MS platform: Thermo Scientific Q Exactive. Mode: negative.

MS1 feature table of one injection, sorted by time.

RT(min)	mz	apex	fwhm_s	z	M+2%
10.64	132.868	1.1e5	178	-	-
10.64	83.049	4.2e4	19	-	-
10.66	140.964	1.9e5	7	-	-
10.67	98.974	7.4e4	11	-	-
10.69	481.977	8.7e4	13	-	-
10.69	105.955	3.9e4	15	-	-
10.69	402.011	3.6e4	13	-	-
10.71	156.998	7.8e4	5	-	-
10.72	140.963	1.9e5	4	-	-
10.73	423.030	9.1e4	18	-	-
10.75	97.000	1.1e5	7	-	-
10.76	78.937	3.3e4	4	-	-
10.79	97.000	1.1e5	16	-	-
10.79	156.998	8.5e4	8	-	-
10.81	140.963	1.9e5	4	-	-
10.82	83.001	4.3e4	26	-	-
10.84	98.974	6.9e4	14	-	-
10.87	179.038	1.9e5	35	-	-
10.89	96.939	9.6e4	11	-	-
10.89	83.001	4.2e4	9	-	-
10.89	78.937	3.7e4	9	-	-
10.92	141.071	1.9e5	11	-	-
10.93	83.049	4.4e4	16	-	-
10.94	156.998	9.0e4	15	-	-
10.96	140.964	1.4e5	8	-	-
10.97	141.071	1.9e5	17	-	-
11.00	521.983	6.7e4	23	-	-
11.00	442.017	5.7e4	23	-	-
11.02	298.931	5.4e4	221	-	-
11.02	217.108	3.2e4	76	-	-
11.08	535.084	2.1e5	10	2	-
11.09	96.939	8.4e4	10	-	-
11.09	98.974	5.3e4	6	-	-
11.09	83.001	4.5e4	8	-	-
11.10	140.963	1.8e5	11	-	-
11.13	193.026	4.5e4	8	-	-
11.14	141.071	1.5e5	6	-	-
11.17	104.021	4.6e4	181	-	-
11.21	97.000	7.7e4	17	-	-
11.22	145.154	4.8e4	14	-	-
11.25	241.086	3.9e4	23	-	-
11.25	146.095	3.2e4	29	-	-
11.26	227.101	1.5e5	36	-	-
11.26	140.964	1.5e5	5	-	-
11.31	265.057	6.0e4	30	-	-
11.33	140.963	1.8e5	8	-	-
11.39	83.001	4.3e4	15	-	-
11.40	98.974	4.3e4	11	-	-
11.43	140.963	1.8e5	3	-	-
11.43	96.939	7.1e4	9	-	-
11.43	145.043	4.5e4	18	-	-
11.43	217.108	3.2e4	45	-	-
11.45	179.038	1.8e5	11	-	-
11.46	141.071	1.7e5	15	-	-
11.46	97.000	6.8e4	18	-	-
11.46	145.154	3.7e4	23	-	-
11.48	96.939	5.4e4	3	-	-
11.53	140.963	1.7e5	6	-	-
11.54	97.000	4.7e4	6	-	-
11.57	105.017	9.4e4	182	-	-
11.59	156.998	9.4e4	3	-	-
11.60	96.939	5.9e4	9	-	-
11.60	83.001	4.0e4	9	-	-
11.62	156.998	9.1e4	8	-	-
11.62	98.974	3.7e4	7	-	-
11.63	140.964	1.8e5	8	-	-
11.63	96.939	6.3e4	19	-	-
11.63	291.145	3.7e4	153	-	-
11.67	98.974	3.7e4	4	-	-
11.73	140.963	1.5e5	7	-	-
11.78	156.998	7.5e4	3	-	-
11.78	83.049	4.2e4	5	-	-
11.84	140.963	1.8e5	11	-	-
11.84	156.998	9.1e4	6	-	-
11.84	96.939	5.6e4	6	-	-
11.84	83.001	4.3e4	6	-	-
11.84	98.974	3.3e4	6	-	-
11.90	115.004	3.3e4	25	-	-
11.91	141.071	1.7e5	15	-	-
11.97	156.998	8.9e4	5	-	-
11.98	96.939	4.5e4	9	-	-
11.98	83.001	4.0e4	9	-	-
11.99	140.964	1.7e5	3	-	-
12.01	156.998	8.0e4	3	-	-
12.01	98.974	3.2e4	7	-	-
12.02	97.000	5.2e4	8	-	-
12.02	83.049	4.2e4	8	-	-
12.05	156.998	8.3e4	4	-	-
12.08	140.963	1.7e5	8	-	-
12.09	146.966	2.7e5	129	-	-
12.11	141.071	1.5e5	4	-	-
12.14	140.963	1.7e5	4	-	-
12.15	156.998	8.4e4	4	-	-
12.19	155.874	3.9e4	136	-	-
12.20	140.964	1.6e5	6	-	-
12.21	141.071	1.7e5	6	-	-
12.32	156.998	8.8e4	9	-	-
12.32	105.955	3.2e4	14	-	-
12.33	97.000	5.6e4	16	-	-
12.34	277.129	5.9e4	202	-	-
